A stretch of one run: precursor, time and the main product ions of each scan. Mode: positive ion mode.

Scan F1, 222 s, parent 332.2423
Mass	Abund
85.0233	61
121.1048	67
149.0658	63
167.0694	61
194.0595	80
210.1311	65
211.0704	56
211.1080	67
216.0908	63
236.0672	76
263.9422	98
266.0689	100
269.0331	59
303.1154	56

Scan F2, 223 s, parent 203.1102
Mass	Abund
113.9657	5
133.0514	25
136.0637	27
148.0476	17
167.9173	13
174.0921	100
180.9288	23
184.9692	22
185.0423	15
191.0584	23
203.1115	38

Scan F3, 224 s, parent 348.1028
Mass	Abund
113.0576	68
137.0597	75
159.1523	91
177.1211	61
190.0632	66
206.0747	61
217.0666	84
225.0400	64
235.0646	57
235.1256	100
271.0391	59
274.0803	70
303.1742	59
311.8944	77

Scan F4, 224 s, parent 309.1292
Mass	Abund
81.0655	13
107.0912	11
127.0746	11
144.0118	21
166.1285	10
197.1147	11
203.1406	12
211.1724	32
215.1871	11
219.0281	13
223.0845	15
233.1054	17
293.2145	18
309.1325	100

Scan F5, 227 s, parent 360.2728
Mass	Abund
105.0686	72
137.0621	100
141.0519	80
143.1124	88
163.1314	65
167.0720	68
171.0960	65
177.0417	85
179.0453	80
199.0262	75
213.1122	70
239.2293	82
300.1016	68
301.1129	82

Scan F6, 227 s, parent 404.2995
Mass	Abund
144.1027	15
145.0494	37
153.0911	17
189.1172	16
189.1638	16
225.1058	19
235.0280	22
247.0356	18
301.1734	15
347.7443	18
367.2128	19
369.2267	19
387.2075	17
404.3019	100

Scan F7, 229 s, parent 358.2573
Mass	Abund
95.0856	15
104.1011	4
121.0959	3
125.0015	4
144.1002	3
151.1485	7
152.1291	3
161.1341	4
162.0195	7
179.0444	5
179.1393	4
184.0729	6
356.2418	6
358.2596	100

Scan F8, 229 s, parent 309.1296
Mass	Abund
99.0437	20
107.0847	14
144.0930	14
161.1356	14
211.1683	25
211.2004	15
233.1857	18
238.1215	15
266.1466	14
271.1013	14
284.9235	17
293.0891	16
293.2140	30
309.1287	100

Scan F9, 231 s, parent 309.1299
Mass	Abund
96.0522	23
101.0636	22
127.0696	22
140.0720	18
157.1138	29
173.1339	19
187.0824	18
206.1119	20
206.1548	22
229.0911	22
275.1793	30
281.1378	24
293.2128	42
309.1292	100

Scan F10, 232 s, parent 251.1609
Mass	Abund
101.0596	7
111.0948	7
127.1156	17
155.9751	6
169.1220	6
171.0908	10
175.1073	6
182.0798	7
210.0734	10
211.1224	6
219.0929	13
233.1115	5
240.0832	8
251.1605	100

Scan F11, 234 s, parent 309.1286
Mass	Abund
133.0997	16
155.0662	21
158.9816	19
183.0757	17
199.0768	16
202.7662	21
221.0665	17
227.1590	15
249.0681	19
252.1734	17
273.1581	16
282.9975	15
307.1402	18
309.1317	100

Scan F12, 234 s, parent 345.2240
Mass	Abund
162.0293	9
162.0547	7
164.0815	8
185.1183	7
201.0740	8
220.0905	8
233.1108	10
235.0647	8
237.1041	11
249.1906	7
287.0766	7
309.0803	7
327.0813	19
345.2222	100

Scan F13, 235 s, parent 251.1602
Mass	Abund
127.1109	6
158.9263	5
169.1324	7
173.1286	5
184.9069	4
201.0401	5
210.9518	5
232.9292	6
233.1055	5
236.1008	8
238.2631	7
241.1057	5
245.9631	4
251.1618	100

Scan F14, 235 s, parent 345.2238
Mass	Abund
151.0944	11
155.1009	8
163.0835	7
205.1239	7
210.0474	8
237.1009	16
247.0638	7
285.2095	10
300.0029	7
308.1846	9
309.3008	8
325.2336	9
327.0772	30
345.2226	100

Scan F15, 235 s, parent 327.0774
Mass	Abund
99.0814	22
107.0889	25
144.0932	19
155.0712	21
190.0770	20
237.1033	34
247.1201	20
272.9770	21
291.0488	19
309.0628	27
309.1013	19
311.1950	23
325.1259	19
327.0762	100

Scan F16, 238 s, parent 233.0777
Mass	Abund
102.0531	17
153.0321	27
160.0884	31
213.0891	32
214.0145	17
217.0815	19
217.1109	26
226.9472	17
233.0776	100

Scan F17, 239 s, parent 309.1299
Mass	Abund
99.0438	34
175.1497	27
189.1255	23
205.1240	25
209.1221	21
211.1429	25
217.0786	21
265.1311	18
273.1812	21
289.1718	21
289.2158	18
291.2752	20
307.1876	50
309.1293	100

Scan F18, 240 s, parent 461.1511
Mass	Abund
161.1342	18
190.9511	20
247.1420	15
253.0819	14
266.1014	14
271.2093	32
287.1365	13
343.1526	13
407.1252	21
425.1357	31
443.1399	100
445.1439	15
454.6802	19
461.1442	51

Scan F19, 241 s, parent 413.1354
Mass	Abund
125.0936	14
142.9398	100
144.9310	13
160.1236	16
160.9462	15
182.0825	17
246.1131	12
253.1927	25
254.2048	16
268.1584	12
335.1741	13
399.2756	12
411.1973	21
413.1378	20

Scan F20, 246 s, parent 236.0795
Mass	Abund
99.0438	24
107.0848	15
113.0598	21
126.0436	33
159.0645	18
163.0144	23
181.0361	17
186.9381	24
215.0178	21
219.1314	18
219.2139	20
220.1053	24
231.0607	18
236.0810	100

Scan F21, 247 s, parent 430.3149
Mass	Abund
85.0212	16
103.0999	17
123.0810	15
130.0729	16
142.9352	24
142.9703	18
145.0501	15
227.1293	37
245.1426	19
255.2110	21
413.2296	23
428.2356	19
428.3069	42
430.3161	100

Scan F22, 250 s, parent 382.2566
Mass	Abund
85.0288	25
99.0784	32
109.0660	25
127.1146	20
131.0945	25
135.0758	18
141.1299	21
144.1074	22
205.1579	100
221.1522	22
223.1679	50
224.1694	26
325.2047	25
382.2609	79

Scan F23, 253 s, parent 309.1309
Mass	Abund
157.1213	22
165.0957	21
165.1648	34
181.1271	21
189.1035	23
222.1040	20
257.1500	19
280.1503	26
291.1832	21
292.2240	19
293.1916	28
302.0657	30
307.1541	19
309.1296	100

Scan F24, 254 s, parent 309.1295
Mass	Abund
99.0835	15
157.1191	15
161.0828	17
161.1309	15
176.0814	17
186.0653	20
215.0268	16
246.1196	30
265.0113	15
275.2039	17
293.1443	24
293.2008	15
307.1545	16
309.1325	100

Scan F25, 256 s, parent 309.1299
Mass	Abund
93.0663	16
99.0796	19
143.0767	20
145.1039	16
147.1163	18
155.0267	18
165.0882	19
167.0657	20
209.0790	17
213.1676	19
275.1995	37
290.1548	18
307.1524	21
309.1316	100

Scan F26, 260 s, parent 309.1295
Mass	Abund
133.1341	15
182.1497	13
189.0433	15
249.0963	13
272.8784	14
290.1817	25
291.0270	15
291.1527	14
291.2241	32
292.0811	16
292.2275	12
293.1781	16
307.1960	12
309.1293	100

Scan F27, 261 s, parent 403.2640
Mass	Abund
189.1143	9
200.1120	11
277.9843	8
331.2079	9
332.0965	9
351.2175	8
364.1506	8
367.1132	10
372.0327	8
393.2023	9
397.2286	13
400.2787	8
401.1837	11
403.2651	100

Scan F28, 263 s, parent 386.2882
Mass	Abund
85.0177	30
109.0971	24
149.1277	26
221.0841	23
255.0942	36
266.2474	27
269.0983	23
287.1565	29
311.1702	30
326.9883	27
337.9248	34
357.1277	23
384.2759	24
386.2894	100

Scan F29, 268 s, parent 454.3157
Mass	Abund
99.0784	9
137.0948	11
145.0478	6
145.1038	11
191.1135	8
204.1155	6
213.1093	6
231.1213	8
264.0749	7
327.2516	7
339.8682	7
376.8616	7
423.7996	7
454.3158	100

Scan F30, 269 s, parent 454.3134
Mass	Abund
99.0808	11
138.1039	11
141.1347	11
144.1051	12
145.0480	14
191.0391	11
234.1953	11
241.1212	11
248.0476	11
290.1613	11
320.1609	11
365.2043	11
425.8190	11
454.3179	100

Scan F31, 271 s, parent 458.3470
Mass	Abund
94.0756	14
109.1014	13
118.0669	11
135.1071	11
163.1167	12
193.0538	12
213.1094	12
227.1276	11
260.0870	12
327.1305	11
327.2012	11
456.3252	22
456.7592	14
458.3474	100

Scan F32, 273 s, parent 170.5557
Mass	Abund
100.9836	50
110.8620	75
124.9993	48
134.0110	62
143.0043	60
159.0494	100
161.0132	80

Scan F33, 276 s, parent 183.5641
Mass	Abund
100.9893	37
118.9971	23
124.9911	61
143.0000	23
159.9687	21
160.9851	27
161.0103	75
163.0278	21
163.0504	58
166.9589	28
172.0597	100
174.0498	26
179.0214	75
181.0596	51

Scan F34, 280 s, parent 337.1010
Mass	Abund
95.0846	16
125.1062	13
139.0721	14
189.1281	15
233.1297	19
241.2324	15
247.1178	12
257.1500	15
265.1147	16
271.0686	15
317.1746	13
335.1861	14
335.2189	43
337.1014	100

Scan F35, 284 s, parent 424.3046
Mass	Abund
99.0814	11
121.1015	11
125.1017	11
165.1264	13
215.1170	14
217.2075	11
218.2007	10
245.1820	11
265.0952	10
311.1247	14
346.0158	12
390.1913	11
422.2159	11
424.3047	100

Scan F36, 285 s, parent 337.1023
Mass	Abund
99.0755	18
112.0119	12
113.0745	15
161.0118	13
167.1028	12
193.1506	13
219.0782	13
235.1592	12
255.0912	18
264.1007	19
287.2174	13
295.1009	14
319.2883	14
337.1040	100

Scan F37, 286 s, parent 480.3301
Mass	Abund
99.0834	7
105.0706	7
117.0748	8
145.0473	7
172.9426	8
222.0447	8
226.0988	7
337.0589	6
365.1929	6
415.4530	6
421.1470	7
451.4544	7
478.2789	6
480.3318	100

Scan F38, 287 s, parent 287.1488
Mass	Abund
113.0195	34
113.0582	100
114.0667	27
125.0951	30
131.0855	35
197.1376	31
211.1485	28
213.1675	50
225.1865	35
241.2263	29
253.1948	70
254.1348	30
271.2072	35
285.2899	53

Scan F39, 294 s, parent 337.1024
Mass	Abund
125.0171	33
136.0613	19
163.1566	25
203.1008	25
241.1550	19
242.2355	19
251.0581	19
258.1408	24
271.1078	19
272.8880	24
279.0346	28
317.0467	26
335.1848	19
337.1061	100

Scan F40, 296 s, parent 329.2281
Mass	Abund
98.9820	58
109.0993	19
123.1161	16
123.1404	15
135.1175	20
149.0597	17
174.9984	18
198.1540	19
251.0044	29
252.9989	29
297.1432	21
310.2365	16
327.1669	16
329.2308	100

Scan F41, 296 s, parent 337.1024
Mass	Abund
175.0994	31
179.1091	29
184.1089	24
193.1201	23
207.1022	25
222.1099	22
278.2302	23
281.1911	21
302.8899	24
314.8380	21
319.9932	23
335.1881	24
335.2135	29
337.1046	100

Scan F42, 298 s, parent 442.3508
Mass	Abund
81.0673	7
85.0278	15
99.0438	12
157.0540	8
165.1320	7
178.1643	7
245.2217	7
249.1057	7
253.1262	7
275.3148	9
283.2052	8
299.1412	7
310.2133	8
442.3530	100

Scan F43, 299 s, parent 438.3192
Mass	Abund
99.0834	24
100.0850	11
135.1176	11
139.0698	11
143.1052	12
175.1127	10
220.0550	11
231.2060	11
321.1594	13
323.0000	12
379.2448	15
401.2598	11
436.2627	13
438.3217	100

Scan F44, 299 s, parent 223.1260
Mass	Abund
125.0506	17
133.0192	14
145.0667	14
152.0614	17
154.0798	16
162.9991	13
173.0815	14
174.0930	33
183.0970	15
189.0405	13
201.9786	13
202.1039	97
207.1052	12
223.1272	100

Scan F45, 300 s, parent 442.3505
Mass	Abund
85.0306	17
120.0879	16
141.0850	17
145.0653	12
175.1100	15
184.0630	12
189.1035	13
233.0082	12
272.8915	12
284.8632	16
417.1880	12
424.9194	13
440.3229	12
442.3518	100

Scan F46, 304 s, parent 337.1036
Mass	Abund
107.0869	26
173.1366	14
179.1103	19
209.1077	15
215.0675	16
232.1367	13
249.0588	15
262.8694	16
271.0853	21
274.8989	15
294.1850	23
317.2281	16
321.2131	16
337.1039	100

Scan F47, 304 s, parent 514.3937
Mass	Abund
131.1043	79
162.0345	44
181.0844	45
189.1543	45
247.1867	72
333.8522	58
378.8516	100
417.1152	45
420.2120	46
429.2988	46
434.8208	44
476.8431	44
490.0225	49
497.3760	75

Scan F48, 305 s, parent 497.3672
Mass	Abund
101.0937	15
117.0896	14
129.0912	14
131.1070	100
167.9380	14
179.1174	14
189.1480	51
247.2002	17
259.1692	13
271.1671	14
303.2263	16
381.0912	17
402.9011	17
477.2777	14

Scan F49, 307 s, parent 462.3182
Mass	Abund
99.0774	31
109.1034	31
145.1001	26
150.0704	39
173.1207	26
319.2228	38
403.2415	48
409.2662	32
425.0054	28
425.8228	29
444.1888	36
456.1674	32
457.2612	31
462.3197	100

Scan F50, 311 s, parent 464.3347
Mass	Abund
82.0150	8
117.0520	8
144.1050	11
145.0869	8
147.1136	11
171.1169	9
172.0951	9
215.1374	8
239.1707	10
272.2535	10
291.1559	12
306.1287	10
388.8863	9
464.3370	100

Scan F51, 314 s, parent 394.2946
Mass	Abund
85.0287	16
135.1151	16
163.1134	19
167.0434	14
167.1078	16
183.1561	16
211.0644	14
236.0884	16
268.2625	38
290.3170	17
333.1955	15
384.1760	17
392.2762	14
394.2971	100

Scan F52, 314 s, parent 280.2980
Mass	Abund
145.0916	8
149.0207	13
151.0747	12
159.9924	13
170.1776	9
181.0841	8
195.9057	16
234.0945	10
236.0975	11
261.0124	11
263.1305	11
272.1581	13
276.9394	10
280.3001	100

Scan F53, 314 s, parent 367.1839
Mass	Abund
85.0282	100
107.0858	9
119.0855	6
135.1158	8
144.1042	7
165.0475	8
191.1780	14
209.1908	6
211.2033	6
268.2630	98
269.2671	18
270.2690	6
311.2225	22
367.1843	22

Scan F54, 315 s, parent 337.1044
Mass	Abund
93.0719	14
123.0829	11
125.0972	10
218.1211	11
225.1833	10
235.1225	10
245.8786	12
250.1438	9
259.1465	13
275.2056	10
306.2087	8
320.2710	10
335.2219	15
337.1055	100

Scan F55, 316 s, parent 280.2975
Mass	Abund
102.0469	20
135.0827	19
149.0207	18
176.0598	18
212.9173	17
217.1193	15
221.0426	17
221.1344	16
231.1059	18
232.9411	14
246.0754	16
260.7487	18
265.1729	14
280.2977	100

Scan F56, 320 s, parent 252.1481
Mass	Abund
173.0499	5
174.0913	13
175.0835	6
201.0908	8
202.1042	6
203.1111	9
204.1096	5
209.0692	7
231.0879	6
231.1247	15
234.9526	8
247.0876	5
249.0972	8
252.1487	100

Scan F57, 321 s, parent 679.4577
Mass	Abund
104.1073	3
184.0711	3
198.1253	3
205.1354	3
207.1367	3
209.1507	2
213.0889	3
238.0295	3
314.3895	4
337.1073	3
363.2242	3
365.1281	4
604.4045	2
679.4612	100

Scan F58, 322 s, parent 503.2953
Mass	Abund
95.0400	13
239.1276	12
252.1512	14
265.0725	11
285.0615	10
305.1331	10
337.1152	11
385.1841	10
396.0747	10
413.1910	11
445.6633	14
465.2765	11
488.2383	10
503.2975	100

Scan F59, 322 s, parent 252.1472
Mass	Abund
125.0571	17
145.8987	17
156.0322	14
174.0910	32
175.0756	16
191.0633	20
203.0468	15
203.1167	25
209.0699	18
223.1319	36
231.1224	100
247.0854	16
249.1017	15
252.1487	53

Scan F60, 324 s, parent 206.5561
Mass	Abund
105.0331	100
106.0387	16
107.0373	9
115.0739	9
160.9899	21
178.9795	7
179.0005	25
195.0459	8
195.1456	7
196.0174	7
197.0108	14
197.0392	8
197.1230	6
204.0562	20

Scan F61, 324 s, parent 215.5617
Mass	Abund
105.0320	100
157.1013	29
160.9916	24
161.9937	73
179.0025	28
180.9475	26
195.0121	30
195.0483	29
197.0056	31
198.0151	27
204.0328	25
204.0669	56
207.0621	32
212.9824	34

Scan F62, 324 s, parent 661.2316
Mass	Abund
239.1306	25
257.1416	40
258.1459	11
275.1516	20
293.1631	11
344.3088	14
347.1211	35
365.1307	29
366.1355	14
371.0770	7
383.1386	18
420.2155	5
553.2511	6
661.2375	100

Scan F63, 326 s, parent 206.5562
Mass	Abund
101.0657	9
105.0330	100
106.0364	22
119.0861	9
149.0671	7
160.9929	10
161.9939	8
178.9707	8
179.0035	23
186.0434	11
195.0494	34
197.0107	41
197.0505	10
204.0472	8

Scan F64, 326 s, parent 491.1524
Mass	Abund
105.0327	15
149.0597	10
160.9852	6
267.0515	7
273.0768	7
334.0967	100
335.0991	14
371.0814	5
389.0917	5
475.1034	14
475.1466	4
488.3242	10
489.3386	10

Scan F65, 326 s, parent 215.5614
Mass	Abund
105.0317	100
105.0666	39
106.0364	56
160.9899	62
173.1523	36
179.0000	30
193.0400	34
197.0124	36
204.0500	61

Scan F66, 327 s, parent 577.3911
Mass	Abund
163.9743	4
249.1057	5
261.1122	7
265.1444	4
265.1796	5
266.2833	4
276.1614	4
321.2486	4
323.1790	4
337.0617	5
337.1041	27
338.1098	6
339.1233	4
577.3919	100

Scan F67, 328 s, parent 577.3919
Mass	Abund
125.1040	13
174.1074	12
197.0057	14
223.1707	12
257.1213	14
261.0945	11
281.1378	12
337.1058	49
338.1110	13
353.1311	13
403.0208	12
530.3904	17
539.1912	15
577.3893	100

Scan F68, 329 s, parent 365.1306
Mass	Abund
99.0794	52
173.1365	65
226.9590	91
236.0885	80
240.1326	67
257.1425	100
271.1670	54
275.1501	96
304.1147	67
317.0788	70
347.1020	57
349.1345	65
349.2610	67
363.2475	63

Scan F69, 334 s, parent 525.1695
Mass	Abund
99.0804	11
115.0761	11
149.0598	11
157.1193	25
175.1285	12
184.1414	9
215.1613	10
221.1169	13
244.9243	10
298.2052	12
380.3453	10
433.9698	14
494.5956	13
525.1770	100

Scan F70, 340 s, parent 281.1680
Mass	Abund
107.0869	6
151.0284	6
174.0524	6
174.0927	13
183.1187	5
191.0563	10
202.1033	7
203.1127	23
214.1253	6
231.0920	11
232.1277	6
249.1019	7
260.1461	8
281.1702	100

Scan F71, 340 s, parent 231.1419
Mass	Abund
101.0237	15
131.0013	9
145.0655	20
153.0567	14
174.0938	39
175.1154	16
183.0918	20
191.0586	10
207.0538	18
209.0473	20
209.0703	11
217.9892	6
231.1439	100

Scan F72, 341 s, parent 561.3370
Mass	Abund
162.1180	7
219.1018	7
245.1331	7
298.1982	8
328.8494	6
331.0995	7
349.2015	7
351.1357	7
442.0217	6
494.1615	7
497.9226	10
525.0700	8
544.4479	9
561.3395	100

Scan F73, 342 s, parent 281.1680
Mass	Abund
105.1257	11
112.9898	11
133.0169	12
154.0758	10
174.0917	11
203.1132	41
225.0937	10
231.0939	14
232.1378	10
235.0829	14
245.9818	13
260.1486	12
265.1730	10
281.1690	100

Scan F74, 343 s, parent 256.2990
Mass	Abund
85.1004	11
93.0911	8
97.0992	9
115.0739	11
177.1238	9
186.9053	10
191.0996	7
195.1456	7
203.9503	10
219.2141	8
220.2162	11
234.9485	7
243.1260	13
256.2998	100

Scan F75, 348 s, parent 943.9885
Mass	Abund
157.9085	12
247.2012	14
312.0103	18
321.0591	11
378.8509	14
382.8656	17
531.9092	13
559.7153	12
628.9966	13
631.0760	13
845.0173	13
865.0312	18
891.4167	13
943.9903	100

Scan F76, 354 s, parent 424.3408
Mass	Abund
85.0281	16
169.1197	17
207.1800	19
248.0041	14
255.8874	19
297.2125	16
310.8408	18
363.2437	14
365.2734	18
374.1993	14
387.1532	15
396.8486	14
405.1646	26
424.3445	100

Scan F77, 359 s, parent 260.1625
Mass	Abund
134.0617	12
169.8375	9
173.0866	10
174.0900	33
183.0889	9
184.1008	9
191.0521	8
202.1201	8
203.1124	11
204.1153	8
207.0478	9
231.1297	9
249.1017	19
260.1638	100

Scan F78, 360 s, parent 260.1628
Mass	Abund
171.0334	9
173.0814	11
174.0926	35
176.0810	14
191.0555	9
192.0616	10
199.0514	12
203.0583	12
203.1074	33
215.1227	9
231.1469	10
249.1005	20
251.1055	12
260.1642	100

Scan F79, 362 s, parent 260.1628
Mass	Abund
133.0144	19
152.0700	25
174.0940	19
177.0547	32
177.1289	22
192.0172	20
193.1226	25
209.0727	19
226.2303	27
243.1164	19
248.0504	34
249.0990	35
253.1004	28
260.1628	100

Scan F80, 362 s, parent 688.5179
Mass	Abund
131.1057	55
167.1000	12
168.1132	14
175.1334	12
243.1723	13
247.1852	21
265.2051	14
305.2544	12
331.1279	17
349.3000	13
355.1956	14
485.3289	13
621.4224	14
688.5195	100

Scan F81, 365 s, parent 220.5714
Mass	Abund
105.0337	100
113.0598	14
133.0721	12
153.0247	15
160.9639	19
160.9907	15
161.0979	22
163.0831	13
178.9015	18
179.0114	17
182.9435	22
197.0125	17
209.0633	19
215.0220	67

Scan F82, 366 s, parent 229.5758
Mass	Abund
91.0463	20
92.0565	24
105.0335	100
141.1205	24
149.0106	28
179.0027	22
181.0200	21
193.0981	27
193.1507	22
197.0128	23
209.0664	42
210.9490	20
218.0689	38
218.0949	23

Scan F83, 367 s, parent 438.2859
Mass	Abund
117.0887	7
176.1367	6
213.0919	10
215.0236	6
232.1214	7
262.1529	7
289.1276	6
303.1570	7
346.8239	6
387.2075	6
405.1667	7
420.3465	7
435.7857	16
438.2890	100

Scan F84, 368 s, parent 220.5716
Mass	Abund
105.0326	65
160.9868	15
163.0726	26
179.0048	28
197.0135	29
197.1122	17
201.1786	12
215.0199	100
216.0249	22
217.0347	16
219.0107	25
219.0343	24

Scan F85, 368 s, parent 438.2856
Mass	Abund
97.0660	10
111.0740	12
117.0710	9
117.0911	15
127.0720	8
163.0730	9
232.1277	10
273.1649	8
363.3309	8
403.8374	9
407.2744	11
419.0821	9
435.7833	21
438.2872	100

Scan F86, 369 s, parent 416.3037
Mass	Abund
87.0423	21
99.0815	22
115.0756	28
117.0909	100
146.1084	22
163.0730	20
175.2024	20
176.1421	20
233.1596	18
291.2284	21
329.3627	22
350.3491	21
400.8295	17
413.7503	20

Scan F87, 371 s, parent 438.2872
Mass	Abund
91.0523	25
209.0962	22
227.1993	19
282.1607	19
291.2140	20
308.1219	19
337.1780	21
401.4595	20
418.1977	20
421.2331	24
435.1956	42
435.2859	19
436.2042	39
438.2856	100

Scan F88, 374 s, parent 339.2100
Mass	Abund
174.0889	7
203.1124	35
205.0818	6
232.0758	7
232.1317	12
263.1214	7
271.1160	9
289.1321	13
297.0403	6
307.1436	8
318.1896	8
329.1613	9
337.1064	17
339.2119	100

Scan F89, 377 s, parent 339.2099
Mass	Abund
174.0896	15
174.1915	7
202.1116	6
203.1117	22
222.1232	6
231.0919	21
232.1270	22
241.1304	6
249.1017	21
289.1327	16
305.1420	8
307.1480	14
337.1016	6
339.2108	100

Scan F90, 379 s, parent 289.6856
Mass	Abund
133.0124	9
134.0133	11
154.0709	21
173.0963	14
174.0907	29
203.1124	35
205.1067	11
209.0658	14
212.9000	11
230.1413	11
232.1303	31
249.0986	20
251.9047	12
289.6855	100

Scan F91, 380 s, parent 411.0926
Mass	Abund
161.1054	19
185.1291	29
189.1117	21
239.0599	25
241.0346	20
249.2220	31
270.1122	19
273.2436	19
297.1125	20
299.0689	19
315.9416	19
354.7910	22
367.1783	21
411.0946	100

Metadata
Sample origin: Homo sapiens
Instrument: maXis
Material: skin swab, armpit
Method: reverse phase C18, positive ESI, Maxis Impact II
Clinical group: healthy
Time: Week 5
Project: Lululemon clothes study
Tags: clothes, beauty
